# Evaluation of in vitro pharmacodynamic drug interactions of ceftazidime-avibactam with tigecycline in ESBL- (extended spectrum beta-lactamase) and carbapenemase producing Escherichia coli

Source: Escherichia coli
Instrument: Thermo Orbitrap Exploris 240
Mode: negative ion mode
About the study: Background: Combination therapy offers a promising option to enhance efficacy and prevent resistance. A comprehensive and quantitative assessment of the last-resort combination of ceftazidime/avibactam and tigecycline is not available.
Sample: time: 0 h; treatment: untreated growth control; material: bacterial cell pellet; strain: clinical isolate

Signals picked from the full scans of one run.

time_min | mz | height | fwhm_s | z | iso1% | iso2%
1.47 | 352.213 | 3.0e5 | 39 | - | - | -
1.47 | 700.988 | 2.8e5 | 16 | - | - | -
1.47 | 255.160 | 1.4e5 | 4 | - | - | -
1.48 | 311.187 | 2.3e6 | 4 | 1 | 19 | -
1.48 | 129.092 | 2.1e6 | 4 | 1 | 6 | -
1.48 | 133.052 | 1.8e6 | 3 | - | - | -
1.48 | 109.041 | 1.7e6 | 3 | - | - | -
1.48 | 91.030 | 1.4e6 | 3 | - | - | -
1.48 | 295.137 | 1.3e6 | 6 | 1 | 17 | -
1.48 | 124.052 | 1.2e6 | 3 | - | - | -
1.48 | 163.063 | 1.2e6 | 3 | - | - | -
1.48 | 130.041 | 1.2e6 | 3 | - | - | -
1.48 | 132.057 | 1.2e6 | 3 | - | - | -
1.48 | 157.052 | 1.1e6 | 4 | - | - | -
1.48 | 120.057 | 1.1e6 | 3 | - | - | -
1.48 | 172.063 | 1.1e6 | 5 | - | - | -
1.48 | 118.041 | 1.1e6 | 3 | - | - | -
1.48 | 121.052 | 1.1e6 | 3 | - | - | -
1.48 | 147.068 | 9.5e5 | 3 | - | - | -
1.48 | 297.065 | 9.2e5 | 5 | 1 | 11 | -
1.48 | 82.041 | 8.4e5 | 7 | - | - | -
1.48 | 134.036 | 4.9e5 | 4 | - | - | -
1.48 | 205.073 | 4.3e5 | 6 | - | - | -
1.48 | 134.060 | 4.1e5 | 5 | - | - | -
1.48 | 148.052 | 4.0e5 | 3 | - | - | -
1.48 | 96.057 | 4.0e5 | 4 | - | - | -
1.48 | 123.057 | 3.5e5 | 3 | - | - | -
1.48 | 106.026 | 3.5e5 | 5 | - | - | -
1.48 | 149.047 | 3.2e5 | 6 | - | - | -
1.48 | 106.056 | 3.2e5 | 9 | - | - | -
1.48 | 106.043 | 3.1e5 | 4 | - | - | -
1.48 | 177.078 | 3.0e5 | 6 | - | - | -
1.48 | 187.074 | 2.9e5 | 5 | - | - | -
1.48 | 148.063 | 2.5e5 | 4 | - | - | -
1.48 | 144.057 | 2.4e5 | 7 | - | - | -
1.48 | 219.067 | 2.3e5 | 3 | - | - | -
1.48 | 162.079 | 2.2e5 | 19 | - | - | -
1.48 | 165.078 | 2.0e5 | 12 | - | - | -
1.48 | 146.036 | 1.8e5 | 5 | - | - | -
1.48 | 121.041 | 1.7e5 | 18 | - | - | -
1.48 | 191.058 | 1.6e5 | 11 | - | - | -
1.48 | 80.025 | 1.6e5 | 11 | - | - | -
1.48 | 267.197 | 1.5e5 | 3 | - | - | -
1.48 | 226.085 | 1.4e5 | 4 | - | - | -
1.48 | 94.041 | 1.3e5 | 4 | - | - | -
1.48 | 277.120 | 1.2e5 | 10 | - | - | -
1.48 | 251.096 | 1.1e5 | 4 | - | - | -
1.49 | 325.148 | 1.6e6 | 7 | 1 | 17 | -
1.49 | 249.113 | 1.2e6 | 6 | - | - | -
1.49 | 269.086 | 1.0e6 | 4 | - | - | -
1.49 | 263.169 | 3.2e5 | 7 | - | - | -
1.49 | 143.036 | 2.3e5 | 7 | - | - | -
1.49 | 199.134 | 1.9e5 | 12 | - | - | -
1.49 | 136.991 | 1.5e5 | 19 | - | - | -
1.49 | 185.577 | 1.3e5 | 18 | - | - | -
1.50 | 305.179 | 1.3e6 | 9 | 1 | 18 | -
1.50 | 243.197 | 5.8e5 | 4 | - | - | -
1.50 | 687.980 | 2.9e5 | 7 | - | - | -
1.50 | 224.094 | 2.0e5 | 6 | - | - | -
1.50 | 251.105 | 2.0e5 | 5 | - | - | -
1.50 | 313.239 | 1.6e5 | 11 | - | - | -
1.50 | 87.009 | 1.5e5 | 18 | - | - | -
1.50 | 181.037 | 1.4e5 | 7 | - | - | -
1.50 | 238.085 | 1.2e5 | 3 | - | - | -
1.50 | 197.155 | 1.2e5 | 7 | - | - | -
1.51 | 90.010 | 2.3e6 | 3 | - | - | -
1.51 | 66.010 | 2.1e6 | 4 | - | - | -
1.51 | 99.020 | 1.5e6 | 4 | - | - | -
1.51 | 108.020 | 1.5e6 | 4 | - | - | -
1.51 | 69.009 | 1.4e6 | 4 | - | - | -
1.51 | 100.999 | 1.3e6 | 5 | - | - | -
1.51 | 281.143 | 1.1e6 | 5 | 1 | 14 | -
1.51 | 114.936 | 1.0e6 | 2 | - | - | -
1.51 | 117.021 | 5.0e5 | 4 | - | - | -
1.51 | 93.009 | 4.4e5 | 4 | - | - | -
1.51 | 115.015 | 3.8e5 | 4 | - | - | -
1.51 | 188.094 | 3.0e5 | 6 | - | - | -
1.51 | 137.036 | 2.6e5 | 7 | - | - | -
1.51 | 135.031 | 2.4e5 | 7 | - | - | -
1.51 | 270.208 | 2.4e5 | 5 | - | - | -
1.51 | 85.004 | 1.8e5 | 9 | - | - | -
1.51 | 701.995 | 1.6e5 | 12 | - | - | -
1.51 | 206.960 | 1.2e5 | 12 | - | - | -
1.52 | 281.122 | 5.3e5 | 4 | - | - | -
1.52 | 241.181 | 3.8e5 | 4 | - | - | -
1.52 | 83.058 | 3.2e5 | 3 | - | - | -
1.52 | 307.138 | 1.6e5 | 4 | - | - | -
1.53 | 255.070 | 1.9e6 | 4 | 1 | 16 | -
1.53 | 355.195 | 1.7e6 | 5 | 1 | 21 | -
1.53 | 311.132 | 9.5e5 | 7 | 1 | 22 | -
1.53 | 79.944 | 6.9e5 | 2 | - | - | -
1.53 | 759.518 | 3.6e5 | 4 | 1 | 38 | -
1.53 | 295.155 | 2.7e5 | 7 | - | - | -
1.53 | 279.160 | 2.0e5 | 4 | - | - | -
1.53 | 269.034 | 2.0e5 | 3 | - | - | -
1.53 | 674.971 | 1.3e5 | 5 | - | - | -
1.53 | 511.149 | 1.2e5 | 3 | - | - | -
1.54 | 733.502 | 2.0e6 | 4 | 1 | 39 | 11
1.54 | 176.900 | 1.7e6 | 4 | - | - | -
1.54 | 255.124 | 1.2e6 | 6 | 1 | 13 | -
